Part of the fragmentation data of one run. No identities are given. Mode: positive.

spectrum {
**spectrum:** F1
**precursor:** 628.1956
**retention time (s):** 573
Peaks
73.0479	102
91.0590	42
149.0461	75
167.0565	50
207.0385	37
223.0645	606
224.0657	142
225.0451	301
226.0460	37
227.0441	58
266.9975	79
267.9969	49
281.0525	179
285.0113	406
286.0169	78
299.0639	596
300.0634	131
301.0580	66
303.0177	59
341.0204	41
355.0708	999
356.0713	290
357.0693	205
359.0307	163
360.0305	58
371.1028	236
372.0974	71
373.0876	54
429.0845	78
430.0927	41
431.0836	50
625.0396	47
}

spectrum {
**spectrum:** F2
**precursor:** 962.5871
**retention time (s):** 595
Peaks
184.0734	20
681.3458	71
682.3457	20
683.3624	54
684.3673	21
799.5279	11
962.5901	999
}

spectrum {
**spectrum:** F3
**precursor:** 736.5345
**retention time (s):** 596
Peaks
184.0742	999
185.0765	74
734.5701	79
736.5341	479
}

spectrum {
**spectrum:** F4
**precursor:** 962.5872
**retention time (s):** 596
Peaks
385.9231	22
681.3499	67
682.3503	21
683.3615	75
684.3609	20
736.5300	18
959.6481	20
962.5890	999
}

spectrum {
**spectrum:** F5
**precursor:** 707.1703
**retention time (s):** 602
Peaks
73.0483	17
149.0450	17
167.0564	16
184.0735	57
223.0654	110
224.0657	33
225.0590	55
266.9983	20
281.0557	17
283.0533	22
285.0122	63
286.0112	25
287.0080	40
299.0671	67
300.0605	58
301.0608	82
302.0605	17
343.0179	19
355.0697	121
356.0704	67
357.0685	154
358.0701	28
359.0328	50
359.0682	23
360.0327	42
361.0252	86
371.1005	40
372.1060	13
373.1030	36
374.0839	15
375.0811	18
430.0888	15
431.0835	31
445.1126	13
446.1224	14
707.1688	999
}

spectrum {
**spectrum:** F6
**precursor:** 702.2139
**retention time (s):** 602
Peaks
73.0485	64
149.0457	72
167.0547	48
184.0732	40
223.0188	28
223.0642	471
224.0644	100
225.0426	191
226.0456	56
266.9966	56
281.0512	129
285.0105	302
286.0092	107
287.0069	61
297.0810	90
299.0616	632
300.0630	153
301.0594	87
339.2955	50
341.0191	64
355.0700	999
356.0697	385
357.0701	186
359.0287	404
360.0289	150
361.0329	76
362.0231	29
371.1004	246
372.1042	82
373.0875	78
415.0377	27
429.0907	230
430.0882	81
431.0872	47
445.1250	96
603.5406	29
}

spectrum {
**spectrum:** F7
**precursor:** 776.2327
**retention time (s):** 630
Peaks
73.0483	40
149.0465	80
167.0556	73
184.0736	124
223.0641	316
224.0662	75
225.0421	126
239.0979	34
267.0008	51
281.0515	109
285.0097	256
286.0113	66
297.0831	108
299.0631	538
300.0636	120
301.0600	66
335.2601	46
337.2745	48
341.0179	101
355.0703	999
356.0714	345
357.0692	191
358.0696	39
359.0287	338
360.0289	165
361.0280	96
371.1020	280
372.1004	122
373.0880	75
415.0384	68
429.0896	184
430.0882	61
431.0873	57
445.1230	57
446.1191	39
505.1075	33
}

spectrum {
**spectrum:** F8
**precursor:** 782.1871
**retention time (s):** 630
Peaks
86.0982	12
146.9821	41
184.0739	999
185.0762	25
223.0624	16
225.0650	14
285.0065	12
286.0087	15
299.0652	24
300.0638	22
301.0633	16
355.0668	34
356.0715	43
357.0677	45
358.0662	22
359.0277	13
360.0304	16
361.0294	26
371.1026	14
372.1044	16
373.1006	13
374.1097	16
389.3062	26
390.3004	10
392.2932	10
431.0860	20
577.5165	23
578.5135	10
599.4973	35
723.4897	24
782.1890	440
}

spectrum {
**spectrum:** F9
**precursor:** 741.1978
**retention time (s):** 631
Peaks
73.0475	85
147.0695	102
149.0456	212
150.0471	70
167.0563	297
168.0579	55
184.0739	299
221.0835	78
225.0428	164
239.0655	49
239.0958	339
240.0953	75
262.2490	106
280.2579	55
281.0523	148
285.0084	153
299.0615	999
300.0609	317
301.0639	123
326.9608	67
341.0145	140
343.0076	59
344.9801	153
355.0755	205
356.0714	72
359.0289	527
360.0310	156
361.0301	77
415.0367	280
416.0334	107
429.0931	254
503.1014	80
544.5098	73
603.5309	129
604.5416	64
605.5529	96
}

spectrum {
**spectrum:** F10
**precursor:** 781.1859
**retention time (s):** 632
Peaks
86.0965	22
95.0884	14
124.9997	19
146.9828	113
149.1368	14
167.0583	15
184.0740	999
185.0777	14
223.0655	35
225.0460	24
285.0104	23
297.0827	15
299.0618	36
300.0594	20
301.0617	25
307.2962	15
341.0182	14
355.0698	69
356.0746	35
357.0716	66
358.0625	15
359.0357	31
360.0275	20
361.0309	24
373.0957	22
389.3037	70
390.3064	16
431.0858	16
577.5139	43
578.5148	17
599.4957	49
600.5078	24
723.4942	40
724.5018	30
781.1918	275
}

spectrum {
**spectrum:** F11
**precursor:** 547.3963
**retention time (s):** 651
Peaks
81.0717	42
243.1607	120
244.1696	43
265.1390	72
298.3514	55
353.2704	45
437.3637	148
438.3691	46
459.3408	85
545.3962	134
547.3939	999
}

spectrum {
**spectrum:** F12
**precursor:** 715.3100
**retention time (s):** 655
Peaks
243.1550	66
431.3063	53
437.3641	114
547.3969	999
548.4047	365
549.4046	76
573.4879	121
}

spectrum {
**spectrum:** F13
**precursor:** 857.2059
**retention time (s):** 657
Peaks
223.0634	24
224.0674	15
225.0610	27
285.0078	19
287.0123	15
299.0616	29
300.0614	34
301.0544	17
355.0702	68
356.0735	61
357.0673	132
358.0692	59
359.0272	18
361.0220	31
371.1049	18
372.0942	13
373.0980	25
374.0877	30
375.0992	24
431.0898	32
433.0845	26
547.3951	15
855.0186	17
855.0671	23
855.2034	999
857.2053	714
}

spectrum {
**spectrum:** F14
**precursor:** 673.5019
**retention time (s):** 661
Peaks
319.2207	138
383.3136	58
445.2859	83
535.3912	54
585.4533	110
671.4788	278
673.5001	999
}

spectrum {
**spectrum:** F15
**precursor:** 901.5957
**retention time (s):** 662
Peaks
229.1404	25
475.2877	39
533.3244	27
649.4161	29
675.5565	26
707.4547	26
901.5948	999
}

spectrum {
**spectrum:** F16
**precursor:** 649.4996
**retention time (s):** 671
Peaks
211.2107	54
293.2082	134
294.2138	52
327.2540	48
355.2834	57
449.3238	52
539.4641	52
559.4327	116
560.4308	48
561.4494	70
646.4761	48
647.3849	52
647.4866	999
649.4972	710
}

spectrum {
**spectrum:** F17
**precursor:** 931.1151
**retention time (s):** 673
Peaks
229.1426	28
417.2511	25
549.4176	34
649.4158	28
650.4225	21
765.4911	30
823.5386	32
931.1167	999
}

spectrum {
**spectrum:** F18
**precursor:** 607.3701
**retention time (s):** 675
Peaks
80.9490	328
82.9457	71
299.2185	73
355.2893	49
439.3866	136
440.3811	67
549.4130	999
550.4201	271
551.4222	90
605.4467	48
}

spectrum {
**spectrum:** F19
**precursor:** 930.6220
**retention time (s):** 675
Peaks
549.4168	78
930.6150	999
}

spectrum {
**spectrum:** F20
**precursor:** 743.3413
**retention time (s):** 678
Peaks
184.0693	25
195.0883	23
271.1887	69
293.1707	49
306.2767	30
465.3923	59
488.3773	27
549.4136	37
575.4290	999
576.4318	391
577.4348	50
599.5059	137
600.5080	72
675.5229	25
741.5182	32
}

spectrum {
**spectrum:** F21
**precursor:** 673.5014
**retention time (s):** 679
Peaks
319.2250	205
355.2803	131
445.2961	95
535.4360	178
549.4128	152
550.4150	81
585.4426	94
586.4498	71
587.4733	62
673.5011	999
}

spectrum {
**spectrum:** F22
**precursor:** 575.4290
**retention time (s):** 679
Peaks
109.1004	18
127.1129	50
271.1911	119
293.1718	56
294.1706	18
297.2054	44
383.3089	30
409.3315	61
410.3328	24
431.3099	32
437.3603	20
465.3934	101
466.3993	20
487.3755	49
573.4378	19
573.4768	21
575.4267	999
}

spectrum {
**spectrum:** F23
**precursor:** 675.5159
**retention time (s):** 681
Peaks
291.1922	28
319.2247	74
321.2396	79
355.2870	78
377.2686	31
383.3120	41
585.4572	48
587.4614	68
672.3480	27
673.5008	448
675.5163	999
}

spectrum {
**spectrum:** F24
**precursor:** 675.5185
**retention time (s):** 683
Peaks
239.2380	28
291.1928	98
292.1996	28
293.2129	38
319.2280	29
321.2375	52
383.3156	36
419.2791	60
447.3095	35
535.4354	59
536.4312	30
547.4771	27
585.4526	61
586.4539	29
587.4564	63
588.4598	32
621.4764	35
673.5015	442
675.5145	999
}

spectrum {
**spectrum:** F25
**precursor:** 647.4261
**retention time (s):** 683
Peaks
264.2670	37
632.0863	63
647.4208	999
}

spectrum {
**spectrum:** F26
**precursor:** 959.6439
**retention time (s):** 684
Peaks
200.1295	30
475.3015	32
591.3773	33
707.4510	28
957.6628	27
959.6355	999
}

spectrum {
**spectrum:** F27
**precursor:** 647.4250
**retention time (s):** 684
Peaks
264.2705	60
632.1019	103
647.4227	999
}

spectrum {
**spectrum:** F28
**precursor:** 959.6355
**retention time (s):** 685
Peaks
417.2445	42
563.4282	38
823.5168	34
901.7302	54
957.6680	58
959.6420	999
}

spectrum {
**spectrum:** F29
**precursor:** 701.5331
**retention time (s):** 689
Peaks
317.2112	76
319.2263	106
320.2348	35
383.3181	41
445.2972	97
563.4289	94
613.4827	71
698.4529	39
698.9629	46
699.5175	366
701.5300	999
}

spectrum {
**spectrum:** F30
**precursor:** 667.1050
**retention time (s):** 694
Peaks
533.3307	38
651.4304	75
651.7619	41
652.4343	38
667.1054	999
}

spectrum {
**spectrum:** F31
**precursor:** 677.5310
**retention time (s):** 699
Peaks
145.0853	20
211.2110	19
293.2083	142
295.2234	45
311.2588	22
321.2432	76
323.2552	44
339.2924	21
355.2850	46
383.3165	64
406.3020	19
419.2761	67
420.2895	30
421.2914	45
422.2999	21
447.3056	54
449.3185	17
567.4979	24
587.4622	96
588.4770	59
589.4761	53
590.4801	36
675.5167	999
677.5306	904
}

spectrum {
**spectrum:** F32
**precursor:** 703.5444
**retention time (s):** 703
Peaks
293.2046	61
295.2209	41
319.2268	190
321.2339	39
405.3033	38
411.3474	39
445.2976	63
577.4446	159
578.4470	89
613.4790	86
614.4986	44
701.5301	871
703.5479	999
}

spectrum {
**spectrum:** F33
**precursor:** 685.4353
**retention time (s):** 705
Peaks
411.3450	5
685.4355	999
}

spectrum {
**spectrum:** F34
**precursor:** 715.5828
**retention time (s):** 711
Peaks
411.3428	69
433.3303	65
459.3432	61
549.4914	65
577.4446	68
577.5219	57
713.4822	58
715.5832	999
}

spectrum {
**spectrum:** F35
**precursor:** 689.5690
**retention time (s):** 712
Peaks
95.0837	33
99.0826	35
211.2089	28
293.2128	28
405.2950	31
411.3483	268
412.3524	39
433.3304	151
439.3737	48
467.4085	54
495.4501	28
523.4571	37
523.4903	31
551.5031	92
573.4844	80
603.4597	30
670.7833	62
671.1122	46
686.1170	346
686.4467	872
686.7850	359
687.1240	228
687.4532	238
687.8033	59
689.5672	999
}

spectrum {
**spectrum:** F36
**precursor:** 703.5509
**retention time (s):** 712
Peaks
291.1948	27
293.2100	24
319.2212	37
321.2355	56
383.3145	48
445.3003	35
447.3120	78
564.4694	37
613.4831	46
615.5028	36
616.4980	35
701.5330	381
703.5485	999
}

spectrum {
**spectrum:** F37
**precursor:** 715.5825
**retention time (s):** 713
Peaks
411.3435	97
433.3336	94
459.3486	56
589.4813	59
649.5054	53
715.5811	999
}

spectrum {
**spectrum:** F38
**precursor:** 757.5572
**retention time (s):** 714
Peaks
184.0750	105
411.3440	39
433.3296	85
551.5120	50
573.4722	39
589.4850	75
590.4832	38
689.5676	999
690.5706	583
691.5708	136
755.4598	69
755.5712	47
}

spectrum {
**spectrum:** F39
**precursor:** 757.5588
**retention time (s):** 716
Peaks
90.9774	39
184.0738	48
411.3454	89
433.3317	49
551.4975	40
573.4888	79
689.5686	999
690.5723	452
691.5694	106
755.4517	32
755.6093	43
}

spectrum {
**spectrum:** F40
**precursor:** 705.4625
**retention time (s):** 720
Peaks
452.2808	59
641.5117	87
702.4604	53
702.5264	81
703.5475	322
705.4642	999
}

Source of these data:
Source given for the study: food metagenome
Mass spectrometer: maXis
Preparation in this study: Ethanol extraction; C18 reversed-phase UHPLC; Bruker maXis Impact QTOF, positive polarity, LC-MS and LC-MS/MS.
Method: C18 RP-UHPLC, maXis Impact, positive mode
Extract: ethanol
Setting: New York food
Material: food
Dataset: UrbanizationGradient Foods
